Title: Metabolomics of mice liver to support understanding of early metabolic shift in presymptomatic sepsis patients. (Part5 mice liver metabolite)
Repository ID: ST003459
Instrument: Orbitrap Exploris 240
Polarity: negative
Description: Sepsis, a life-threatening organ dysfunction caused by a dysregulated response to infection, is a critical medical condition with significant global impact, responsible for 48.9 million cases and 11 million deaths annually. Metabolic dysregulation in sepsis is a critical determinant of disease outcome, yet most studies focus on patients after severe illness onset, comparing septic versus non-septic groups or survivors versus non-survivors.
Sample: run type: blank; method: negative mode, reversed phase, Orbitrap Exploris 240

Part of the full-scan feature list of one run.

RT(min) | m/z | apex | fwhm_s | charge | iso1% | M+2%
4.02 | 157.931 | 3.5e4 | 5 | - | - | -
4.02 | 233.051 | 3.3e4 | 3 | - | - | -
4.02 | 320.864 | 3.1e4 | 16 | - | - | -
4.02 | 185.947 | 3.1e4 | 10 | - | - | -
4.02 | 702.096 | 3.0e4 | 4 | - | - | -
4.02 | 305.870 | 2.9e4 | 7 | - | - | -
4.02 | 345.028 | 2.6e4 | 3 | - | - | -
4.02 | 208.934 | 2.6e4 | 11 | - | - | -
4.02 | 548.939 | 2.5e4 | 7 | - | - | -
4.02 | 398.006 | 2.4e4 | 4 | - | - | -
4.02 | 140.150 | 2.4e4 | 4 | - | - | -
4.02 | 292.034 | 2.4e4 | 3 | - | - | -
4.02 | 543.158 | 2.3e4 | 3 | - | - | -
4.02 | 378.229 | 2.3e4 | 3 | - | - | -
4.03 | 276.052 | 9.8e4 | 4 | - | - | -
4.03 | 294.088 | 7.6e4 | 4 | - | - | -
4.03 | 425.224 | 6.6e4 | 3 | - | - | -
4.03 | 370.196 | 5.5e4 | 4 | - | - | -
4.03 | 153.900 | 5.4e4 | 6 | - | - | -
4.03 | 189.858 | 4.7e4 | 6 | - | - | -
4.03 | 339.838 | 4.5e4 | 6 | - | - | -
4.03 | 432.011 | 4.5e4 | 5 | - | - | -
4.03 | 240.076 | 3.2e4 | 3 | - | - | -
4.03 | 266.023 | 3.2e4 | 3 | - | - | -
4.03 | 207.918 | 3.0e4 | 13 | - | - | -
4.03 | 352.053 | 2.8e4 | 4 | - | - | -
4.03 | 330.072 | 2.6e4 | 4 | - | - | -
4.03 | 186.934 | 2.4e4 | 6 | - | - | -
4.04 | 187.861 | 7.2e4 | 6 | - | - | -
4.04 | 164.836 | 7.0e4 | 5 | - | - | -
4.04 | 197.890 | 5.3e4 | 8 | - | - | -
4.04 | 183.848 | 5.3e4 | 4 | - | - | -
4.04 | 274.037 | 4.4e4 | 4 | - | - | -
4.04 | 248.887 | 4.3e4 | 6 | - | - | -
4.04 | 238.858 | 3.5e4 | 6 | - | - | -
4.04 | 185.845 | 3.4e4 | 6 | - | - | -
4.04 | 258.916 | 3.1e4 | 14 | - | - | -
4.04 | 163.929 | 2.9e4 | 9 | - | - | -
4.04 | 164.895 | 2.9e4 | 13 | - | - | -
4.04 | 92.920 | 2.8e4 | 6 | - | - | -
4.04 | 398.059 | 2.5e4 | 4 | - | - | -
4.04 | 240.855 | 2.4e4 | 6 | - | - | -
4.08 | 141.912 | 7.3e4 | 233 | - | - | -
4.08 | 203.889 | 3.8e4 | 17 | - | - | -
4.08 | 232.859 | 3.1e4 | 11 | - | - | -
4.08 | 212.877 | 3.0e4 | 5 | - | - | -
4.09 | 134.895 | 9.1e4 | 4 | - | - | -
4.09 | 242.887 | 8.9e4 | 88 | - | - | -
4.09 | 195.811 | 8.3e4 | 7 | - | - | -
4.09 | 99.926 | 8.1e4 | 3 | - | - | -
4.09 | 163.897 | 7.6e4 | 5 | - | - | -
4.09 | 98.939 | 6.4e4 | 5 | - | - | -
4.09 | 121.904 | 5.8e4 | 4 | - | - | -
4.09 | 157.863 | 5.7e4 | 15 | - | - | -
4.09 | 130.936 | 5.4e4 | 4 | - | - | -
4.09 | 147.947 | 4.9e4 | 4 | - | - | -
4.09 | 145.923 | 3.0e4 | 20 | - | - | -
4.09 | 199.851 | 2.6e4 | 9 | - | - | -
4.13 | 102.934 | 8.2e4 | 18 | - | - | -
4.13 | 216.870 | 4.9e4 | 14 | - | - | -
4.16 | 453.786 | 8.7e4 | 84 | - | - | -
4.16 | 208.935 | 2.5e4 | 13 | - | - | -
4.18 | 611.718 | 4.9e4 | 85 | 1 | 35 | 39
4.18 | 87.925 | 4.9e4 | 61 | - | - | -
4.18 | 461.795 | 4.1e4 | 21 | - | - | -
4.18 | 654.720 | 3.7e4 | 17 | - | - | -
4.18 | 225.883 | 2.4e4 | 22 | - | - | -
4.19 | 309.856 | 5.1e4 | 78 | - | - | -
4.19 | 216.871 | 3.2e4 | 9 | - | - | -
4.19 | 342.825 | 3.0e4 | 16 | - | - | -
4.19 | 469.781 | 3.0e4 | 14 | - | - | -
4.19 | 244.884 | 2.9e4 | 117 | - | - | -
4.19 | 332.796 | 2.3e4 | 55 | - | - | -
4.20 | 500.785 | 6.3e4 | 25 | 1 | 16 | 40
4.20 | 295.882 | 4.5e4 | 34 | - | - | -
4.20 | 512.794 | 4.0e4 | 52 | - | - | -
4.21 | 455.787 | 4.3e4 | 46 | - | - | -
4.22 | 599.718 | 3.0e4 | 14 | - | - | -
4.24 | 451.791 | 2.5e4 | 80 | - | - | -
4.24 | 96.970 | 2.4e4 | 54 | - | - | -
4.26 | 498.785 | 6.6e4 | 24 | 1 | 20 | -
4.26 | 145.941 | 5.0e4 | 22 | - | - | -
4.26 | 149.887 | 3.3e4 | 22 | - | - | -
4.29 | 98.907 | 5.5e4 | 10 | - | - | -
4.29 | 87.009 | 3.0e4 | 105 | - | - | -
4.30 | 117.019 | 4.0e4 | 3 | - | - | -
4.30 | 210.884 | 3.8e4 | 22 | - | - | -
4.30 | 334.838 | 3.2e4 | 19 | - | - | -
4.36 | 75.009 | 4.2e4 | 102 | - | - | -
4.37 | 253.965 | 3.9e4 | 15 | - | - | -
4.37 | 137.036 | 3.4e4 | 4 | - | - | -
4.45 | 102.934 | 7.3e4 | 55 | - | - | -
4.45 | 227.901 | 3.3e4 | 6 | - | - | -
4.45 | 646.687 | 3.2e4 | 27 | - | - | -
4.46 | 539.787 | 2.4e4 | 9 | - | - | -
4.49 | 240.872 | 6.6e4 | 88 | - | - | -
4.50 | 229.902 | 4.5e4 | 7 | - | - | -
4.51 | 237.934 | 7.1e4 | 4 | - | - | -
4.51 | 227.905 | 6.4e4 | 4 | - | - | -
4.51 | 247.962 | 5.6e4 | 4 | - | - | -
4.51 | 191.020 | 4.5e4 | 21 | - | - | -
4.51 | 239.931 | 3.4e4 | 4 | - | - | -
4.56 | 283.856 | 1.0e5 | 69 | - | - | -
4.56 | 119.907 | 4.2e4 | 4 | - | - | -
4.56 | 255.861 | 3.2e4 | 13 | - | - | -
4.56 | 215.905 | 2.8e4 | 58 | - | - | -
4.56 | 128.871 | 2.8e4 | 39 | - | - | -
4.57 | 150.876 | 5.2e4 | 87 | - | - | -
4.67 | 133.907 | 8.7e4 | 10 | - | - | -
4.67 | 203.844 | 4.3e4 | 27 | - | - | -
4.67 | 211.831 | 3.4e4 | 7 | - | - | -
4.68 | 285.853 | 5.9e4 | 59 | - | - | -
4.68 | 119.907 | 5.1e4 | 4 | - | - | -
4.68 | 227.902 | 3.2e4 | 12 | - | - | -
4.68 | 179.842 | 3.2e4 | 40 | - | - | -
4.69 | 257.819 | 7.8e4 | 74 | - | - | -
4.69 | 259.816 | 3.2e4 | 67 | - | - | -
4.71 | 137.036 | 3.1e4 | 12 | - | - | -
4.75 | 305.860 | 2.7e4 | 49 | - | - | -
4.94 | 138.860 | 2.5e4 | 81 | - | - | -
4.95 | 223.840 | 3.6e4 | 61 | - | - | -
4.98 | 421.797 | 2.3e4 | 90 | - | - | -
5.00 | 103.040 | 4.8e4 | 42 | - | - | -
5.00 | 218.867 | 3.2e4 | 17 | - | - | -
5.02 | 85.947 | 8.7e4 | 4 | - | - | -
5.02 | 163.897 | 7.1e4 | 4 | - | - | -
5.02 | 101.934 | 6.4e4 | 4 | - | - | -
5.02 | 134.895 | 4.2e4 | 4 | - | - | -
5.02 | 99.926 | 3.7e4 | 5 | - | - | -
5.02 | 121.904 | 3.3e4 | 3 | - | - | -
5.02 | 199.851 | 2.7e4 | 11 | - | - | -
5.02 | 147.947 | 2.4e4 | 14 | - | - | -
5.02 | 275.824 | 2.3e4 | 24 | - | - | -
5.04 | 420.841 | 3.1e4 | 24 | - | - | -
5.07 | 227.905 | 5.5e4 | 20 | - | - | -
5.07 | 237.933 | 5.0e4 | 27 | - | - | -
5.07 | 408.789 | 3.0e4 | 64 | - | - | -
5.08 | 247.962 | 3.6e4 | 27 | - | - | -
5.08 | 486.787 | 3.1e4 | 81 | - | - | -
5.08 | 239.931 | 2.3e4 | 30 | - | - | -
5.10 | 229.902 | 3.8e4 | 20 | - | - | -
5.10 | 724.703 | 3.0e4 | 55 | - | - | -
5.10 | 121.904 | 2.6e4 | 3 | - | - | -
5.12 | 200.851 | 2.6e4 | 44 | - | - | -
5.14 | 482.790 | 6.3e4 | 29 | 1 | 30 | -
5.16 | 466.817 | 3.1e4 | 45 | - | - | -
5.16 | 534.805 | 2.3e4 | 29 | - | - | -
5.17 | 556.719 | 3.3e4 | 49 | - | - | -
5.18 | 484.789 | 5.3e4 | 60 | - | - | -
5.18 | 191.932 | 2.4e4 | 13 | - | - | -
5.19 | 533.775 | 4.5e4 | 55 | - | - | -
5.19 | 318.798 | 3.7e4 | 19 | - | - | -
5.19 | 262.858 | 3.0e4 | 24 | - | - | -
5.19 | 474.760 | 2.6e4 | 21 | - | - | -
5.19 | 558.717 | 2.5e4 | 18 | - | - | -
5.20 | 247.885 | 2.6e4 | 60 | - | - | -
5.20 | 523.774 | 2.4e4 | 29 | - | - | -
5.20 | 280.869 | 2.4e4 | 49 | - | - | -
5.21 | 133.907 | 9.4e4 | 21 | - | - | -
5.21 | 220.845 | 2.7e4 | 22 | - | - | -
5.21 | 326.903 | 2.2e4 | 36 | - | - | -
5.24 | 216.870 | 4.0e4 | 65 | - | - | -
5.25 | 285.909 | 4.9e4 | 125 | - | - | -
5.27 | 267.848 | 5.2e4 | 68 | - | - | -
5.30 | 338.859 | 9.0e4 | 86 | - | - | -
5.30 | 289.934 | 4.8e4 | 44 | - | - | -
5.30 | 534.780 | 3.0e4 | 52 | - | - | -
5.31 | 227.879 | 2.4e4 | 66 | - | - | -
5.31 | 277.877 | 2.4e4 | 24 | - | - | -
5.32 | 265.851 | 6.5e4 | 62 | - | - | -
5.32 | 476.776 | 4.7e4 | 41 | - | - | -
5.33 | 217.871 | 2.6e4 | 10 | - | - | -
5.33 | 176.979 | 2.5e4 | 36 | - | - | -
5.35 | 495.791 | 2.4e4 | 27 | - | - | -
5.36 | 242.944 | 2.2e4 | 16 | - | - | -
5.37 | 375.843 | 3.2e4 | 81 | - | - | -
5.38 | 235.858 | 3.1e4 | 33 | - | - | -
5.38 | 275.824 | 2.8e4 | 7 | - | - | -
5.38 | 191.860 | 2.5e4 | 30 | - | - | -
5.38 | 269.877 | 2.4e4 | 23 | - | - | -
5.39 | 404.846 | 3.7e4 | 28 | - | - | -
5.39 | 193.839 | 2.4e4 | 26 | - | - | -
5.41 | 297.827 | 5.0e4 | 56 | - | - | -
5.41 | 185.875 | 4.8e4 | 42 | - | - | -
5.41 | 525.808 | 2.3e4 | 12 | - | - | -
5.42 | 213.915 | 1.0e5 | 34 | - | - | -
5.42 | 279.906 | 6.5e4 | 42 | - | - | -
5.42 | 227.902 | 2.8e4 | 17 | - | - | -
5.42 | 142.914 | 2.3e4 | 15 | - | - | -
5.43 | 203.886 | 7.3e4 | 36 | - | - | -
5.43 | 130.936 | 3.1e4 | 8 | - | - | -
5.43 | 115.921 | 3.0e4 | 16 | - | - | -
5.43 | 217.851 | 2.5e4 | 17 | - | - | -
5.43 | 193.857 | 2.4e4 | 17 | - | - | -
5.44 | 218.868 | 3.6e4 | 38 | - | - | -
5.45 | 230.843 | 8.2e4 | 44 | - | - | -
5.45 | 224.895 | 7.1e4 | 37 | - | - | -
5.45 | 233.861 | 4.9e4 | 24 | - | - | -
5.45 | 159.897 | 4.4e4 | 21 | - | - | -
5.45 | 134.895 | 3.3e4 | 16 | - | - | -
5.45 | 184.856 | 3.2e4 | 44 | - | - | -
5.45 | 214.867 | 3.1e4 | 18 | - | - | -
5.45 | 273.827 | 3.0e4 | 5 | - | - | -
5.45 | 278.829 | 2.4e4 | 14 | - | - | -
5.47 | 255.822 | 8.1e4 | 73 | - | - | -
5.47 | 157.899 | 6.6e4 | 42 | - | - | -
5.47 | 227.902 | 2.6e4 | 4 | - | - | -
5.48 | 472.834 | 3.5e4 | 3 | - | - | -
5.48 | 195.904 | 2.3e4 | 23 | - | - | -
5.49 | 134.988 | 1.0e5 | 135 | - | - | -
5.49 | 102.934 | 6.7e4 | 17 | - | - | -
5.50 | 334.035 | 1.0e5 | 4 | - | - | -
5.50 | 531.970 | 5.8e4 | 4 | - | - | -
5.50 | 341.042 | 5.5e4 | 4 | - | - | -
5.50 | 180.033 | 3.8e4 | 5 | - | - | -
5.50 | 199.007 | 3.4e4 | 5 | - | - | -
5.50 | 195.913 | 2.8e4 | 99 | - | - | -
5.50 | 89.941 | 2.7e4 | 4 | - | - | -
5.50 | 625.908 | 2.5e4 | 4 | - | - | -
5.50 | 131.071 | 2.4e4 | 38 | - | - | -
5.51 | 434.980 | 1.0e5 | 3 | - | - | -
5.51 | 288.091 | 9.9e4 | 3 | - | - | -
5.51 | 255.044 | 9.6e4 | 3 | - | - | -
5.51 | 325.014 | 8.7e4 | 3 | - | - | -
5.51 | 473.988 | 8.5e4 | 3 | - | - | -
5.51 | 766.041 | 8.1e4 | 3 | - | - | -
5.51 | 240.109 | 7.9e4 | 3 | - | - | -
5.51 | 229.937 | 7.2e4 | 5 | - | - | -
5.51 | 143.952 | 6.9e4 | 3 | - | - | -
5.51 | 157.931 | 6.8e4 | 4 | - | - | -
5.51 | 503.152 | 6.5e4 | 3 | - | - | -
5.51 | 185.947 | 6.1e4 | 4 | - | - | -
5.51 | 203.082 | 5.9e4 | 6 | - | - | -
5.51 | 465.954 | 5.1e4 | 3 | - | - | -
5.51 | 453.954 | 4.6e4 | 4 | - | - | -
5.51 | 609.913 | 4.1e4 | 4 | - | - | -
5.51 | 141.936 | 3.9e4 | 4 | - | - | -
5.51 | 659.094 | 3.5e4 | 3 | - | - | -
5.51 | 580.911 | 3.1e4 | 5 | - | - | -
5.51 | 286.032 | 3.1e4 | 3 | - | - | -
5.51 | 324.006 | 2.9e4 | 4 | - | - | -
5.51 | 305.870 | 2.9e4 | 6 | - | - | -
5.51 | 134.914 | 2.2e4 | 20 | - | - | -
5.52 | 433.133 | 1.0e5 | 3 | - | - | -
5.52 | 171.116 | 9.0e4 | 3 | - | - | -
5.52 | 322.998 | 8.9e4 | 3 | - | - | -
5.52 | 305.989 | 8.6e4 | 3 | - | - | -
5.52 | 262.018 | 8.4e4 | 3 | - | - | -
5.52 | 429.977 | 8.0e4 | 3 | - | - | -
5.52 | 316.057 | 7.8e4 | 3 | - | - | -
5.52 | 309.984 | 7.2e4 | 3 | - | - | -
5.52 | 272.048 | 6.5e4 | 3 | - | - | -
5.52 | 306.028 | 5.6e4 | 3 | - | - | -
5.52 | 626.149 | 5.3e4 | 3 | - | - | -
5.52 | 302.080 | 5.2e4 | 3 | - | - | -
5.52 | 378.007 | 4.8e4 | 3 | - | - | -
5.52 | 367.027 | 4.7e4 | 3 | - | - | -
5.52 | 186.934 | 3.3e4 | 3 | - | - | -
5.52 | 260.096 | 3.2e4 | 3 | - | - | -
5.52 | 448.010 | 3.0e4 | 3 | - | - | -
5.53 | 334.961 | 9.4e4 | 4 | - | - | -
5.53 | 355.076 | 7.3e4 | 3 | - | - | -
5.53 | 299.919 | 7.1e4 | 7 | - | - | -
5.53 | 465.983 | 4.8e4 | 4 | - | - | -
5.53 | 175.942 | 4.6e4 | 5 | - | - | -
5.53 | 511.149 | 4.4e4 | 3 | - | - | -
5.53 | 306.009 | 3.7e4 | 3 | - | - | -
5.53 | 338.830 | 3.0e4 | 5 | - | - | -
5.53 | 336.958 | 3.0e4 | 4 | - | - | -
5.53 | 454.027 | 2.9e4 | 3 | - | - | -
5.53 | 386.004 | 2.8e4 | 3 | - | - | -
5.53 | 189.940 | 2.4e4 | 11 | - | - | -
5.53 | 124.886 | 2.4e4 | 6 | - | - | -
5.55 | 339.839 | 7.7e4 | 7 | - | - | -
5.55 | 204.897 | 4.1e4 | 7 | - | - | -
5.55 | 130.875 | 3.6e4 | 9 | - | - | -
5.55 | 341.835 | 3.0e4 | 6 | - | - | -
5.56 | 238.858 | 8.7e4 | 3 | - | - | -
5.56 | 210.950 | 4.9e4 | 30 | - | - | -
5.56 | 375.976 | 2.9e4 | 3 | - | - | -
5.57 | 159.860 | 3.3e4 | 3 | - | - | -
5.57 | 169.907 | 3.3e4 | 49 | - | - | -
5.57 | 247.885 | 3.0e4 | 70 | - | - | -
5.57 | 365.947 | 2.9e4 | 3 | - | - | -
5.58 | 165.844 | 9.0e4 | 83 | - | - | -
5.58 | 257.819 | 9.0e4 | 54 | - | - | -
5.58 | 199.805 | 7.3e4 | 34 | - | - | -
5.58 | 143.884 | 6.2e4 | 40 | - | - | -
5.58 | 265.890 | 5.2e4 | 27 | - | - | -
5.59 | 177.845 | 2.7e4 | 34 | - | - | -
5.60 | 277.877 | 2.3e4 | 75 | - | - | -
5.63 | 295.882 | 4.0e4 | 38 | - | - | -
5.63 | 280.869 | 2.3e4 | 46 | - | - | -
5.64 | 157.863 | 4.4e4 | 27 | - | - | -
5.64 | 246.965 | 4.1e4 | 144 | - | - | -
5.64 | 151.897 | 2.4e4 | 30 | - | - | -
5.65 | 218.867 | 2.9e4 | 26 | - | - | -
5.66 | 259.816 | 3.6e4 | 24 | - | - | -
5.68 | 255.822 | 9.4e4 | 61 | - | - | -
5.68 | 265.851 | 7.4e4 | 83 | - | - | -
5.68 | 317.973 | 2.9e4 | 4 | - | - | -
5.68 | 159.879 | 2.3e4 | 9 | - | - | -
5.72 | 232.859 | 3.2e4 | 36 | - | - | -
5.72 | 179.842 | 2.9e4 | 37 | - | - | -
5.74 | 220.909 | 3.2e4 | 33 | - | - | -
5.74 | 217.851 | 2.5e4 | 14 | - | - | -
5.77 | 199.899 | 8.6e4 | 57 | - | - | -
5.77 | 155.909 | 3.0e4 | 13 | - | - | -
5.78 | 153.913 | 7.0e4 | 40 | - | - | -
5.78 | 646.687 | 3.4e4 | 9 | - | - | -
5.78 | 455.787 | 3.3e4 | 36 | - | - | -
5.78 | 500.784 | 3.3e4 | 21 | - | - | -
5.78 | 599.717 | 2.7e4 | 47 | - | - | -
5.78 | 509.797 | 2.7e4 | 19 | - | - | -
5.80 | 611.718 | 4.7e4 | 11 | - | - | -
5.80 | 275.918 | 4.1e4 | 49 | - | - | -
5.80 | 455.758 | 2.8e4 | 18 | - | - | -
5.80 | 525.808 | 2.5e4 | 45 | - | - | -
5.80 | 158.939 | 2.3e4 | 73 | - | - | -
5.82 | 210.879 | 4.2e4 | 34 | - | - | -
5.82 | 437.814 | 2.5e4 | 61 | - | - | -
5.83 | 228.897 | 2.8e4 | 14 | - | - | -
5.84 | 207.976 | 5.1e4 | 127 | - | - | -
5.85 | 453.787 | 7.1e4 | 77 | 1 | 22 | -
5.85 | 102.934 | 6.1e4 | 18 | - | - | -
5.85 | 463.792 | 2.7e4 | 36 | - | - | -
5.87 | 223.902 | 9.8e4 | 71 | - | - | -
5.87 | 189.870 | 9.1e4 | 68 | - | - | -
5.87 | 654.720 | 2.9e4 | 19 | - | - | -
5.88 | 255.861 | 2.6e4 | 27 | - | - | -
5.88 | 275.824 | 2.5e4 | 24 | - | - | -
5.88 | 147.947 | 2.3e4 | 16 | - | - | -
5.90 | 330.827 | 3.3e4 | 9 | - | - | -
5.93 | 230.874 | 2.3e4 | 51 | - | - | -
5.94 | 163.897 | 6.8e4 | 11 | - | - | -
5.94 | 186.904 | 4.2e4 | 6 | - | - | -
5.94 | 145.881 | 4.1e4 | 34 | - | - | -
5.94 | 98.939 | 3.4e4 | 12 | - | - | -
5.94 | 290.854 | 2.5e4 | 26 | - | - | -
5.95 | 222.950 | 2.7e4 | 30 | - | - | -
6.00 | 408.789 | 3.4e4 | 31 | - | - | -
6.00 | 227.879 | 2.5e4 | 78 | - | - | -
6.01 | 362.000 | 4.4e4 | 3 | - | - | -
6.01 | 138.860 | 3.0e4 | 29 | - | - | -
6.02 | 227.901 | 2.6e4 | 6 | - | - | -
6.03 | 102.934 | 5.7e4 | 24 | - | - | -
6.04 | 275.880 | 6.1e4 | 96 | - | - | -
6.04 | 421.796 | 2.3e4 | 37 | - | - | -
6.07 | 217.871 | 2.8e4 | 38 | - | - | -
6.08 | 242.887 | 8.9e4 | 42 | - | - | -
6.08 | 309.856 | 4.0e4 | 81 | - | - | -
6.08 | 145.923 | 2.6e4 | 12 | - | - | -
6.08 | 257.857 | 2.3e4 | 54 | - | - | -
6.09 | 171.012 | 5.2e4 | 6 | - | - | -
6.11 | 267.848 | 5.3e4 | 76 | - | - | -
6.11 | 624.707 | 2.3e4 | 7 | - | - | -
6.13 | 371.995 | 2.6e4 | 4 | - | - | -
6.15 | 318.798 | 6.0e4 | 24 | - | - | -
6.15 | 159.887 | 2.6e4 | 64 | - | - | -
6.15 | 472.761 | 2.5e4 | 19 | - | - | -
6.16 | 212.882 | 3.9e4 | 105 | - | - | -
6.17 | 308.864 | 7.9e4 | 43 | - | - | -
6.17 | 240.855 | 5.7e4 | 21 | - | - | -
6.17 | 141.868 | 5.7e4 | 73 | - | - | -
6.17 | 178.865 | 2.3e4 | 7 | - | - | -
6.17 | 365.884 | 2.2e4 | 40 | - | - | -
6.18 | 223.840 | 4.7e4 | 76 | - | - | -
6.19 | 136.872 | 4.4e4 | 73 | - | - | -
6.19 | 243.033 | 4.0e4 | 4 | - | - | -
6.20 | 298.835 | 4.5e4 | 21 | - | - | -
6.20 | 145.051 | 2.7e4 | 4 | - | - | -
6.23 | 271.893 | 2.5e4 | 21 | - | - | -
6.24 | 252.830 | 3.0e4 | 37 | - | - | -
6.25 | 185.884 | 4.5e4 | 146 | - | - | -
6.29 | 303.913 | 7.9e4 | 100 | - | - | -
6.29 | 211.831 | 3.0e4 | 42 | - | - | -
6.29 | 146.935 | 3.0e4 | 12 | - | - | -
6.29 | 147.947 | 2.8e4 | 5 | - | - | -
6.30 | 285.853 | 7.7e4 | 80 | - | - | -
6.30 | 311.943 | 3.0e4 | 4 | - | - | -
6.32 | 244.849 | 2.5e4 | 37 | - | - | -
6.33 | 203.844 | 4.8e4 | 70 | - | - | -
6.33 | 215.905 | 2.7e4 | 22 | - | - | -
6.35 | 232.840 | 3.8e4 | 43 | - | - | -
6.35 | 278.828 | 2.9e4 | 52 | - | - | -
6.35 | 218.868 | 2.9e4 | 22 | - | - | -
6.35 | 275.824 | 2.5e4 | 35 | - | - | -
6.36 | 172.830 | 9.9e4 | 80 | - | - | -
6.36 | 242.852 | 6.3e4 | 58 | - | - | -
6.36 | 158.847 | 3.5e4 | 59 | - | - | -
6.36 | 121.029 | 2.9e4 | 10 | - | - | -
6.37 | 165.019 | 4.3e4 | 6 | - | - | -
6.37 | 129.056 | 2.8e4 | 63 | - | - | -
6.38 | 191.843 | 4.0e4 | 52 | - | - | -
6.38 | 143.865 | 3.8e4 | 54 | - | - | -
6.38 | 220.845 | 2.7e4 | 44 | - | - | -
6.38 | 227.902 | 2.7e4 | 76 | - | - | -
6.39 | 179.903 | 2.4e4 | 33 | - | - | -
6.40 | 126.874 | 4.9e4 | 74 | - | - | -
6.41 | 186.853 | 3.4e4 | 44 | - | - | -
